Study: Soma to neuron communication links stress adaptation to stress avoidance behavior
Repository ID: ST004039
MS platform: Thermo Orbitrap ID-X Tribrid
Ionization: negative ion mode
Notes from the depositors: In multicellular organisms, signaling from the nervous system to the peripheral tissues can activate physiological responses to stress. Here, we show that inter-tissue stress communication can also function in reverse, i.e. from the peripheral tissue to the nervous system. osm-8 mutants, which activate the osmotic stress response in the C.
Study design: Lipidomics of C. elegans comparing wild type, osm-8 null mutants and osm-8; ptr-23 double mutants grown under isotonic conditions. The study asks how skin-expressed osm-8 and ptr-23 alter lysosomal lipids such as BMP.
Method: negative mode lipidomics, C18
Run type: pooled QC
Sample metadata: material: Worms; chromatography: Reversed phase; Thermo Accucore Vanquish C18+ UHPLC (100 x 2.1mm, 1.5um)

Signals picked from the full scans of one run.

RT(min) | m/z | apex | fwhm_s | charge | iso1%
10.30 | 353.306 | 5.3e4 | 18 | - | -
10.30 | 499.327 | 5.1e4 | 81 | - | -
10.30 | 816.553 | 5.0e4 | 8 | - | -
10.30 | 571.312 | 4.3e4 | 15 | - | -
10.33 | 897.548 | 1.6e5 | 8 | - | -
10.33 | 910.578 | 8.4e4 | 6 | - | -
10.33 | 740.514 | 7.0e4 | 15 | - | -
10.33 | 357.264 | 7.0e4 | 192 | - | -
10.33 | 346.158 | 5.7e4 | 38 | - | -
10.33 | 314.010 | 5.6e4 | 59 | - | -
10.33 | 288.117 | 5.0e4 | 12 | - | -
10.33 | 792.565 | 4.9e4 | 6 | - | -
10.33 | 509.260 | 4.7e4 | 62 | - | -
10.35 | 685.480 | 9.9e4 | 8 | 1 | 45
10.35 | 257.212 | 5.5e4 | 209 | - | -
10.35 | 258.143 | 5.0e4 | 38 | - | -
10.35 | 253.181 | 4.6e4 | 154 | - | -
10.35 | 328.257 | 4.4e4 | 17 | - | -
10.38 | 662.476 | 3.5e5 | 8 | 1 | 48
10.38 | 748.512 | 5.8e4 | 8 | - | -
10.38 | 555.383 | 5.3e4 | 6 | - | -
10.38 | 381.301 | 4.8e4 | 24 | - | -
10.40 | 724.491 | 1.7e5 | 9 | - | -
10.43 | 297.047 | 1.6e5 | 9 | - | -
10.43 | 791.591 | 9.2e4 | 9 | - | -
10.43 | 314.077 | 8.5e4 | 9 | - | -
10.43 | 315.075 | 7.4e4 | 8 | - | -
10.43 | 559.348 | 6.3e4 | 277 | - | -
10.43 | 520.284 | 4.3e4 | 14 | - | -
10.43 | 436.226 | 4.3e4 | 9 | - | -
10.45 | 948.593 | 3.3e5 | 11 | 1 | 56
10.48 | 760.512 | 2.2e5 | 9 | 1 | 39
10.48 | 849.620 | 1.7e5 | 8 | 1 | 56
10.48 | 764.544 | 8.1e4 | 6 | - | -
10.48 | 869.563 | 5.6e4 | 8 | - | -
10.50 | 787.629 | 2.6e5 | 8 | 1 | 52
10.50 | 728.523 | 7.9e4 | 11 | 1 | 60
10.50 | 405.249 | 5.5e4 | 67 | - | -
10.53 | 700.323 | 2.7e5 | 15 | 1 | 28
10.53 | 598.305 | 1.6e5 | 9 | 1 | 42
10.53 | 453.395 | 6.3e4 | 21 | - | -
10.53 | 261.171 | 4.8e4 | 94 | - | -
10.55 | 786.528 | 3.4e5 | 29 | 1 | 55
10.55 | 766.538 | 1.9e5 | 11 | 1 | 42
10.55 | 735.496 | 9.5e4 | 11 | - | -
10.55 | 321.192 | 4.6e4 | 29 | - | -
10.58 | 499.473 | 1.6e5 | 8 | - | -
10.58 | 421.330 | 1.1e5 | 8 | - | -
10.58 | 473.274 | 9.8e4 | 143 | - | -
10.58 | 828.523 | 5.4e4 | 6 | - | -
10.58 | 469.244 | 4.9e4 | 53 | - | -
10.61 | 776.523 | 2.0e5 | 9 | 1 | 48
10.61 | 910.578 | 2.0e5 | 17 | 1 | 45
10.61 | 814.559 | 1.2e5 | 11 | 1 | 46
10.63 | 778.538 | 2.2e5 | 11 | 1 | 53
10.63 | 688.491 | 1.4e5 | 9 | - | -
10.66 | 885.548 | 1.9e5 | 9 | 1 | 66
10.66 | 409.332 | 6.2e4 | 126 | - | -
10.66 | 577.323 | 4.9e4 | 53 | - | -
10.68 | 410.364 | 3.6e5 | 8 | 1 | 24
10.68 | 271.155 | 1.3e5 | 624 | - | -
10.68 | 795.646 | 1.3e5 | 8 | - | -
10.68 | 425.327 | 8.9e4 | 291 | - | -
10.68 | 878.653 | 8.7e4 | 9 | - | -
10.68 | 309.280 | 5.0e4 | 31 | - | -
10.68 | 831.549 | 4.5e4 | 12 | - | -
10.71 | 798.528 | 1.1e5 | 9 | - | -
10.71 | 754.539 | 1.0e5 | 12 | 1 | 60
10.71 | 782.533 | 6.6e4 | 12 | - | -
10.71 | 873.565 | 4.9e4 | 15 | - | -
10.71 | 461.312 | 4.6e4 | 27 | - | -
10.71 | 605.318 | 4.4e4 | 37 | - | -
10.73 | 671.546 | 2.1e5 | 8 | 1 | 40
10.73 | 737.512 | 1.6e5 | 11 | - | -
10.73 | 743.486 | 9.4e4 | 8 | - | -
10.73 | 794.495 | 8.3e4 | 8 | - | -
10.73 | 545.260 | 6.0e4 | 398 | - | -
10.73 | 782.495 | 4.8e4 | 6 | - | -
10.73 | 960.592 | 4.7e4 | 17 | - | -
10.76 | 744.518 | 1.8e5 | 12 | 1 | 46
10.76 | 707.489 | 1.0e5 | 9 | - | -
10.76 | 662.476 | 9.7e4 | 9 | - | -
10.76 | 399.311 | 4.4e4 | 6 | - | -
10.78 | 747.517 | 2.0e5 | 9 | 1 | 46
10.78 | 399.238 | 1.1e5 | 440 | - | -
10.78 | 820.510 | 9.2e4 | 9 | - | -
10.78 | 420.232 | 4.9e4 | 69 | - | -
10.78 | 415.306 | 4.9e4 | 134 | - | -
10.81 | 770.533 | 3.3e5 | 9 | 1 | 45
10.81 | 285.134 | 1.9e5 | 892 | - | -
10.81 | 898.578 | 1.5e5 | 9 | 1 | 43
10.81 | 443.192 | 7.3e4 | 238 | - | -
10.81 | 664.396 | 6.0e4 | 8 | - | -
10.81 | 415.161 | 5.5e4 | 17 | - | -
10.81 | 545.333 | 4.7e4 | 40 | - | -
10.81 | 469.317 | 4.5e4 | 38 | - | -
10.81 | 491.213 | 4.3e4 | 6 | - | -
10.83 | 792.553 | 3.2e5 | 8 | 1 | 57
10.83 | 297.171 | 8.5e4 | 280 | - | -
10.83 | 429.176 | 6.2e4 | 184 | - | -
